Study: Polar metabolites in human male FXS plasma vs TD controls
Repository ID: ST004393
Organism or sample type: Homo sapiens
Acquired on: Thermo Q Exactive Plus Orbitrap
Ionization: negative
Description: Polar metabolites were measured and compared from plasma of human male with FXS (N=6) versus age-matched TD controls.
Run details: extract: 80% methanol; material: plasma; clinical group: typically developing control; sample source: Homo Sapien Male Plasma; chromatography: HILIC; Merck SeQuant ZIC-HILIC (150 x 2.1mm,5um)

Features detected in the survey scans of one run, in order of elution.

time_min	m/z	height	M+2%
11.00	117.045	8.7e4	-
11.00	252.924	8.5e4	-
11.00	227.105	8.2e4	-
11.00	223.073	7.9e4	-
11.00	226.109	6.6e4	-
11.00	154.998	6.4e4	-
11.01	336.899	8.1e4	15
11.03	234.914	1.2e5	-
11.03	146.045	7.3e4	-
11.05	230.999	7.5e4	-
11.05	212.989	7.0e4	-
11.10	175.024	1.8e5	-
11.10	166.061	1.4e5	-
11.10	146.054	9.2e4	-
11.10	200.094	9.1e4	-
11.10	151.062	8.0e4	-
11.10	165.077	7.6e4	-
11.10	135.066	7.3e4	-
11.10	176.046	7.1e4	-
11.10	155.035	7.1e4	-
11.10	137.046	6.8e4	-
11.12	131.035	7.2e5	-
11.12	133.051	6.2e5	-
11.12	177.077	2.5e5	-
11.12	74.992	1.9e5	-
11.12	156.056	1.4e5	-
11.12	191.057	1.2e5	-
11.12	239.105	1.0e5	-
11.12	205.073	1.0e5	-
11.12	119.060	1.0e5	-
11.12	199.062	1.0e5	-
11.12	211.073	9.5e4	-
11.12	213.078	9.5e4	-
11.12	204.088	9.0e4	-
11.12	203.093	9.0e4	-
11.12	142.040	9.0e4	-
11.12	174.041	7.7e4	-
11.12	172.051	7.7e4	-
11.12	209.934	7.3e4	-
11.12	172.964	7.2e4	-
11.12	185.046	7.1e4	-
11.12	157.013	6.9e4	-
11.12	153.030	6.4e4	-
11.19	94.003	1.8e5	-
11.19	172.949	1.1e5	-
11.19	100.003	7.6e4	-
11.22	94.976	2.1e5	-
11.22	122.043	7.5e4	-
11.22	94.950	7.2e4	-
11.24	89.036	9.3e4	-
11.27	94.992	3.1e5	-
11.27	172.949	1.1e5	-
11.27	122.975	8.2e4	-
11.27	94.040	6.8e4	-
11.29	140.071	1.0e5	-
11.29	200.094	9.8e4	-
11.29	94.970	7.4e4	-
11.29	177.041	6.9e4	-
11.29	158.126	6.8e4	-
11.29	258.992	2.7e5	3
11.31	131.035	5.1e5	-
11.31	133.051	3.9e5	-
11.31	135.030	1.4e5	-
11.31	172.964	9.9e4	-
11.31	170.081	6.4e4	-
11.34	91.029	5.6e5	-
11.34	172.969	1.2e5	-
11.34	165.077	7.7e4	-
11.34	98.035	6.8e4	-
11.34	139.039	6.7e4	-
11.34	151.061	6.4e4	-
11.36	199.073	8.6e4	-
11.36	84.942	8.3e4	-
11.41	166.050	6.3e4	-
11.44	191.011	6.8e4	-
11.46	305.048	2.0e5	-
11.46	285.155	6.9e4	-
11.48	133.051	4.4e5	-
11.48	172.950	1.3e5	-
11.48	124.006	6.9e4	-
11.51	203.057	8.3e4	-
11.51	137.046	6.8e4	-
11.56	132.085	8.4e4	-
11.58	94.991	3.0e5	-
11.58	78.973	7.4e4	-
11.60	355.040	2.1e5	-
11.60	172.963	8.5e4	-
11.63	133.050	3.7e5	-
11.63	94.003	1.4e5	-
11.63	246.992	1.2e5	-
11.63	76.003	7.8e4	-
11.63	100.003	6.9e4	-
11.65	172.950	1.2e5	-
11.75	95.012	6.4e4	-
11.80	234.872	3.6e5	-
11.80	94.949	7.6e4	-
11.80	124.006	7.5e4	-
11.82	240.871	5.9e5	-
11.82	239.871	2.2e5	-
11.82	172.969	1.2e5	-
11.82	315.849	1.1e5	-
11.82	142.040	9.5e4	-
11.82	317.849	8.2e4	-
11.83	236.870	2.2e5	-
11.83	316.848	1.2e5	-
11.83	312.850	9.2e4	-
11.85	133.051	4.5e5	-
11.85	238.870	4.0e5	-
11.85	237.871	3.7e5	-
11.85	242.873	2.4e5	-
11.85	318.848	1.9e5	-
11.85	172.051	6.6e4	-
11.87	151.061	7.3e4	-
11.89	261.008	1.4e5	-
11.89	172.950	1.2e5	-
11.92	95.012	7.9e4	-
11.94	133.051	5.0e5	-
11.94	159.113	9.5e4	-
11.94	142.040	6.8e4	-
11.97	135.067	1.0e5	-
11.97	98.035	9.6e4	-
11.97	137.046	8.0e4	-
11.97	79.029	7.4e4	-
11.97	430.836	6.9e4	-
11.97	218.068	6.7e4	-
11.97	123.030	6.6e4	-
11.99	74.992	1.9e5	-
12.01	364.890	8.4e4	-
12.04	133.051	4.0e5	-
12.09	286.912	3.3e5	-
12.11	172.964	1.1e5	-
12.16	371.869	1.0e5	-
12.16	162.959	7.4e4	-
12.18	155.035	9.0e4	-
12.18	177.041	8.6e4	-
12.18	96.044	7.0e4	-
12.18	118.004	6.9e4	-
12.21	133.051	4.0e5	-
12.21	288.909	1.6e5	-
12.21	76.003	6.7e4	-
12.21	151.061	6.4e4	-
12.23	104.024	7.8e4	-
12.23	175.954	7.5e4	-
12.26	312.899	1.6e5	-
12.26	172.965	1.1e5	-
12.26	372.866	7.3e4	-
12.28	370.869	3.7e5	-
12.28	94.992	3.5e5	-
12.28	234.928	6.4e4	-
12.30	147.030	1.3e5	-
12.35	94.976	1.6e5	-
12.40	94.992	3.6e5	-
12.40	158.054	6.7e4	-
12.42	133.051	5.4e5	-
12.42	172.969	1.3e5	-
12.42	178.061	1.3e5	-
12.42	162.030	9.4e4	-
12.42	98.035	9.0e4	-
12.42	176.082	8.6e4	-
12.42	180.077	6.6e4	-
12.42	188.093	6.5e4	-
12.42	137.071	6.5e4	-
12.45	131.034	7.4e5	-
12.45	108.019	4.6e5	-
12.45	94.003	2.4e5	-
12.45	116.024	2.0e5	-
12.45	76.003	1.3e5	-
12.45	200.057	1.3e5	-
12.45	135.067	1.3e5	-
12.45	132.019	1.3e5	-
12.45	154.061	1.1e5	-
12.45	137.046	1.0e5	-
12.45	176.057	9.9e4	-
12.45	97.003	9.0e4	-
12.45	84.019	8.2e4	-
12.45	109.003	8.1e4	-
12.45	104.024	7.5e4	-
12.45	100.003	7.0e4	-
12.45	217.073	6.9e4	-
12.45	126.019	6.5e4	-
12.45	126.030	6.4e4	-
12.47	185.090	6.9e4	-
12.50	320.062	8.5e4	-
12.52	233.924	6.5e5	-
12.52	319.064	6.1e5	-
12.52	234.921	4.3e5	-
12.53	313.186	1.6e5	-
12.54	151.117	1.0e5	-
12.54	153.030	8.4e4	-
12.54	155.045	7.8e4	-
12.57	103.002	6.5e4	-
12.57	397.041	6.5e4	10
12.59	156.951	1.0e5	-
12.62	131.035	6.4e5	-
12.62	84.019	7.9e4	-
12.62	98.035	7.6e4	-
12.62	123.030	7.5e4	-
12.62	136.014	6.5e4	-
12.67	172.969	1.5e5	-
12.67	193.090	7.6e4	-
12.67	149.054	6.8e4	-
12.67	79.029	6.5e4	-
12.69	204.088	1.1e5	-
12.69	162.959	8.2e4	-
12.69	180.077	7.0e4	-
12.71	199.073	8.9e4	-
12.74	133.051	5.6e5	-
12.74	89.013	1.6e5	-
12.74	156.056	1.3e5	-
12.74	172.051	9.7e4	-
12.74	155.035	8.8e4	-
12.74	170.046	8.6e4	-
12.74	218.068	8.2e4	-
12.74	115.029	8.0e4	-
12.74	219.088	6.6e4	-
12.74	158.126	6.5e4	-
12.74	215.093	6.4e4	-
12.79	172.964	1.3e5	-
12.83	172.949	1.2e5	-
12.91	103.002	7.7e4	-
12.93	133.051	4.8e5	-
12.93	142.040	1.1e5	-
12.93	272.884	9.3e4	-
12.95	194.905	7.2e5	-
12.95	131.034	6.4e5	-
12.95	195.905	1.2e5	-
12.95	146.045	7.9e4	-
12.95	117.928	7.4e4	-
12.95	136.935	6.4e4	-
12.98	262.987	5.8e5	-
12.98	172.949	1.1e5	-
12.98	89.036	8.0e4	-
12.98	156.077	6.9e4	-
13.03	94.992	4.4e5	-
13.03	179.124	1.5e5	-
13.03	195.085	1.4e5	-
13.08	369.198	8.3e4	-
13.10	133.051	4.7e5	-
13.10	115.029	6.5e4	-
13.12	94.992	5.1e5	-
13.12	94.976	1.7e5	-
13.12	172.949	1.1e5	-
13.13	341.109	3.3e5	-
13.24	94.992	4.8e5	-
13.24	158.035	1.1e5	-
13.24	155.036	9.5e4	-
13.24	185.046	8.6e4	-
13.24	118.004	7.2e4	-
13.27	133.051	4.9e5	-
13.27	94.003	1.8e5	-
13.27	76.003	9.8e4	-
13.27	137.046	7.3e4	-
13.27	190.062	7.2e4	-
13.27	218.068	6.7e4	-
13.27	167.057	6.6e4	-
13.27	123.030	6.6e4	-
13.36	94.992	5.1e5	-
13.36	94.976	1.3e5	-
13.49	133.051	5.4e5	-
13.49	115.029	6.5e4	-
13.51	187.119	2.0e5	-
13.51	114.932	1.7e5	-
13.51	215.093	8.1e4	-
13.58	94.992	5.1e5	-
13.63	172.949	7.6e4	-
13.65	94.040	7.2e4	-
13.70	172.949	8.9e4	-
13.80	131.034	6.9e5	-
13.80	94.976	1.6e5	-
13.80	94.983	1.3e5	-
13.82	133.051	4.7e5	-
13.82	172.051	8.4e4	-
13.82	172.964	7.8e4	-
13.82	94.950	6.7e4	-
13.82	155.035	6.4e4	-
13.82	219.088	6.4e4	-
13.85	172.950	9.1e4	-
13.92	172.950	1.0e5	-
13.94	152.001	1.1e5	-
13.97	131.035	6.1e5	-
13.97	137.046	8.5e4	-
13.97	134.959	7.2e4	-
13.97	126.030	6.5e4	-
13.99	133.051	4.4e5	-
14.02	74.992	2.0e5	-
14.04	94.976	1.6e5	-
14.04	138.055	6.6e4	-
14.07	172.949	9.8e4	-
14.09	118.050	7.2e4	-
14.11	133.051	5.2e5	-
14.11	183.067	1.6e5	-
14.11	213.089	1.4e5	-
14.11	199.073	1.1e5	-
14.11	170.046	9.9e4	-
14.11	155.036	9.8e4	-
14.11	203.093	9.5e4	-
14.11	142.040	9.5e4	-
14.11	172.051	8.5e4	-
14.11	218.068	8.5e4	-
14.11	213.078	8.5e4	-
14.11	188.093	8.0e4	-
14.11	178.072	7.4e4	-
14.11	144.019	7.0e4	-
14.11	219.088	6.9e4	-
14.11	182.046	6.8e4	-
14.11	197.083	6.6e4	-
14.11	108.032	6.5e4	-
14.14	115.029	6.8e4	-
14.16	95.012	6.8e4	-
14.19	189.041	7.2e4	-
14.21	98.035	9.2e4	-
14.21	79.029	7.7e4	-
14.23	97.003	7.2e4	-
14.26	131.034	7.0e5	-
14.26	94.982	1.8e5	-
14.28	220.101	7.7e4	-
14.31	84.942	7.1e4	-
14.35	146.045	6.6e4	-
14.35	340.035	6.6e4	-
14.40	131.034	5.9e5	-
14.40	94.977	1.4e5	-
14.43	152.001	7.5e4	-
14.50	74.992	2.0e5	-
14.52	172.949	1.0e5	-
14.55	158.071	1.1e5	-
14.57	122.071	6.7e4	-
14.57	94.971	6.4e4	-
14.62	101.005	1.7e5	-
14.62	144.995	1.5e5	-
14.69	217.073	1.0e5	-
14.69	111.044	6.5e4	-
14.72	103.002	6.7e4	-
14.72	215.057	6.6e4	-
14.74	118.004	8.6e4	-
14.77	172.949	1.0e5	-
14.79	89.013	1.6e5	-
14.79	226.073	1.3e5	-
14.79	169.051	1.2e5	-
14.79	182.046	8.1e4	-
14.79	219.088	7.6e4	-
14.79	220.084	7.5e4	-
14.79	164.065	7.3e4	-
14.79	119.043	7.0e4	-
14.79	167.045	6.8e4	-
14.79	223.073	6.4e4	-
14.81	133.051	7.3e5	-
14.81	158.046	2.5e5	-
14.81	176.046	1.7e5	-
14.81	147.030	1.5e5	-
14.81	196.062	1.4e5	-
14.81	132.019	1.4e5	-
14.81	119.060	1.3e5	-
14.81	200.094	1.3e5	-
14.81	204.088	1.2e5	-
14.81	165.077	1.1e5	-
14.81	185.046	1.0e5	-
14.81	170.046	9.8e4	-
14.81	190.062	9.4e4	-
14.81	115.029	9.0e4	-
14.81	189.041	8.6e4	-
14.81	212.057	8.5e4	-
14.81	218.068	8.3e4	-
14.81	149.054	8.1e4	-
14.81	167.057	7.7e4	-
14.81	108.032	7.1e4	-
14.81	136.014	7.0e4	-
14.81	174.041	7.0e4	-
14.81	215.093	6.9e4	-
14.81	122.071	6.6e4	-
14.81	141.030	6.5e4	-
14.81	158.054	6.4e4	-
14.81	192.077	6.4e4	-
14.84	155.045	8.3e4	-
14.84	178.072	8.1e4	-
14.84	207.088	7.3e4	-
14.84	144.019	7.0e4	-
14.84	91.039	6.8e4	-
14.86	94.976	1.6e5	-
14.86	134.959	6.9e4	-
14.89	172.949	9.7e4	-
14.96	108.019	6.5e5	-
14.96	225.089	1.5e5	-
14.96	123.030	1.2e5	-
14.96	94.040	1.1e5	-
14.96	97.003	1.0e5	-
14.96	176.082	1.0e5	-
14.96	104.024	9.6e4	-
14.96	117.045	8.9e4	-
14.96	126.030	8.8e4	-
14.96	180.077	8.6e4	-
14.96	168.041	7.5e4	-
14.96	188.093	7.1e4	-
14.96	93.045	7.0e4	-
14.96	149.071	6.8e4	-
14.96	136.014	6.5e4	-
14.96	137.071	6.4e4	-
14.98	94.003	2.7e5	-
14.98	76.003	1.1e5	-
14.98	84.019	9.9e4	-
14.98	79.029	9.9e4	-
